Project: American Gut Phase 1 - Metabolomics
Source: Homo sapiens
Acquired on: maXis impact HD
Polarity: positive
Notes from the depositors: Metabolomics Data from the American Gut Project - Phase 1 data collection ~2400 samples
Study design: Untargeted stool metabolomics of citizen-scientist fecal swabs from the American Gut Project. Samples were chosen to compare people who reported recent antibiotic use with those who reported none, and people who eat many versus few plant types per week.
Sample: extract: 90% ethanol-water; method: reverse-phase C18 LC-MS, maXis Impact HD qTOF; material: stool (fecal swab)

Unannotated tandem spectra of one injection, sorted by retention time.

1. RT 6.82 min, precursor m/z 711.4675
mz: [89.0605,135.1165,143.0847,170.0987,177.1238,242.2812,289.2086,413.3340,415.2546,528.3240,569.3226,649.4269,653.4272,665.3502,701.4344,708.4019,708.4706,708.7733,709.3973,709.4301,709.4955,711.4653]
intensity: [7.2,6.0,4.3,4.4,7.8,6.8,4.7,5.5,6.1,5.1,5.0,5.5,6.5,4.4,5.2,5.5,11.5,5.5,11.0,6.1,5.1,100.0]

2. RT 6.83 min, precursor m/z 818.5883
mz: [89.0579,133.0873,135.1194,149.1333,159.1172,177.1144,255.2312,256.2335,337.2903,397.3070,575.3886,577.3813,637.4082,697.4177,755.4571,756.4625,757.4337,763.3894,763.5757,814.4901,815.4850,818.5823]
intensity: [11.6,8.1,13.0,9.3,11.6,8.4,100.0,19.7,29.5,10.7,10.1,15.3,12.6,9.0,20.0,9.0,19.7,11.4,11.3,15.8,10.4,56.2]

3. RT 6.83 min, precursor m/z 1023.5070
mz: [117.0671,117.0900,151.0902,181.0942,185.1335,213.1644,243.2095,603.3557,664.3806,723.3999,727.4357,843.4481,844.4435,845.4630,903.4650,905.4711,963.4847,964.4909,965.4910,1019.5371,1021.5780,1023.5145]
intensity: [4.9,6.9,4.5,6.3,4.4,6.5,5.0,6.4,6.5,4.6,4.5,11.9,7.0,8.2,9.4,4.7,12.5,13.2,5.6,5.8,4.9,100.0]

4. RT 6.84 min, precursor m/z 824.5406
mz: [89.0593,147.1186,178.1264,188.1026,199.1423,203.1837,219.1234,223.1446,227.1297,409.3120,524.2888,717.4023,763.3742,765.3932,767.4539,786.5368,820.9958,821.4483,821.5037,821.9871,822.5190,824.5424]
intensity: [11.1,5.8,4.3,5.1,5.1,5.6,5.0,5.0,4.5,4.6,4.5,4.5,5.9,4.7,5.1,4.7,5.6,8.0,8.2,6.2,8.8,100.0]

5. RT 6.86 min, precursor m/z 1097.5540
mz: [133.1005,135.1177,147.1183,618.3847,737.4301,796.4493,855.4981,857.4701,916.5264,917.5129,975.5530,976.5424,978.5328,1035.5773,1036.5662,1037.5378,1038.5267,1046.1461,1093.5548,1094.5656,1095.5745,1097.5542]
intensity: [5.5,4.3,5.2,4.5,11.7,4.8,9.8,8.6,5.7,9.0,4.9,5.6,8.8,4.4,4.7,19.7,7.3,6.4,6.2,7.2,52.7,100.0]

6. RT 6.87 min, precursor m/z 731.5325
mz: [89.0588,131.0826,133.0838,137.1324,149.1338,175.1478,177.1101,201.1629,255.2319,256.2346,257.2427,371.2976,431.3124,491.3446,551.3530,600.2291,611.3861,612.3774,671.4124,713.5065,728.4802,731.5374]
intensity: [10.9,3.0,7.1,3.0,4.0,4.0,3.9,3.6,100.0,19.4,5.8,6.5,4.1,5.3,4.2,3.0,4.4,3.4,7.4,5.7,3.7,21.0]

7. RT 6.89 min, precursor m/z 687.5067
mz: [89.0590,133.0854,164.1581,165.0847,166.0861,171.1198,177.1128,255.2316,256.2361,257.2352,384.3303,437.2324,463.2548,669.4798,670.4764,684.4868,685.4302,687.5073]
intensity: [2.9,7.1,2.3,2.2,2.3,2.0,7.0,100.0,17.6,2.6,2.2,2.0,2.1,8.1,4.4,2.1,5.4,11.0]

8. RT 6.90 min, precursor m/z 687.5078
mz: [87.0432,89.0610,107.0884,133.0833,161.1337,164.1138,177.1129,185.1236,221.1428,255.2315,256.2349,257.2379,299.2642,327.8694,387.3084,464.2545,591.4002,667.0448,669.4863,670.4839,684.3834,687.5148]
intensity: [4.0,3.9,2.9,8.0,5.1,4.0,4.4,2.9,4.7,100.0,18.9,4.0,3.2,3.1,4.8,2.9,3.0,2.8,10.3,6.5,4.3,19.8]

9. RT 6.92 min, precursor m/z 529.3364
mz: [75.0365,80.0515,121.1043,122.1052,123.1194,131.0698,133.0836,142.0199,146.0920,149.1329,202.1417,319.1331,410.2222,459.2392,467.1569,471.3357,472.3324,483.3455,485.3538,513.3721,527.2987,529.3349]
intensity: [3.3,3.5,3.5,4.8,3.6,5.4,9.3,4.1,3.2,3.5,4.3,9.3,3.6,4.0,3.5,8.2,3.7,3.7,4.1,7.0,5.9,100.0]

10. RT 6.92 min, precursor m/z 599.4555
mz: [89.0572,131.1144,133.0831,177.1124,245.2273,255.1724,255.2315,256.2347,257.2357,357.2760,581.4267,582.4295,583.4498,596.8729,599.4551]
intensity: [5.4,2.1,4.8,3.9,2.3,2.2,100.0,22.0,2.7,4.5,19.5,3.8,3.0,2.3,14.4]

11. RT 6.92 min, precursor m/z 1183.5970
mz: [143.0889,169.1057,177.1138,641.4081,763.4377,822.4785,883.4878,884.4814,943.5114,1003.5222,1003.5750,1004.5278,1061.5621,1063.5438,1121.5833,1123.5796,1124.5675,1125.5748,1179.6104,1180.7054,1181.6130,1183.5895]
intensity: [5.5,5.9,8.2,5.5,6.1,7.1,9.1,6.1,11.8,12.0,9.3,8.7,12.9,15.0,17.3,23.4,16.2,8.3,10.8,6.9,55.5,100.0]

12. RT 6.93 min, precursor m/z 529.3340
mz: [81.0693,89.0609,117.0900,133.0847,136.1199,175.1534,218.1959,227.1994,247.2083,266.2871,290.1909,319.1330,331.8611,361.2843,415.2658,450.3088,471.3192,483.0359,513.3729,514.3774,526.4381,529.3367]
intensity: [3.9,4.8,6.7,10.1,4.7,3.3,3.5,4.7,6.7,3.6,3.3,11.3,3.5,4.8,3.4,3.4,6.1,3.2,6.9,4.6,5.1,100.0]
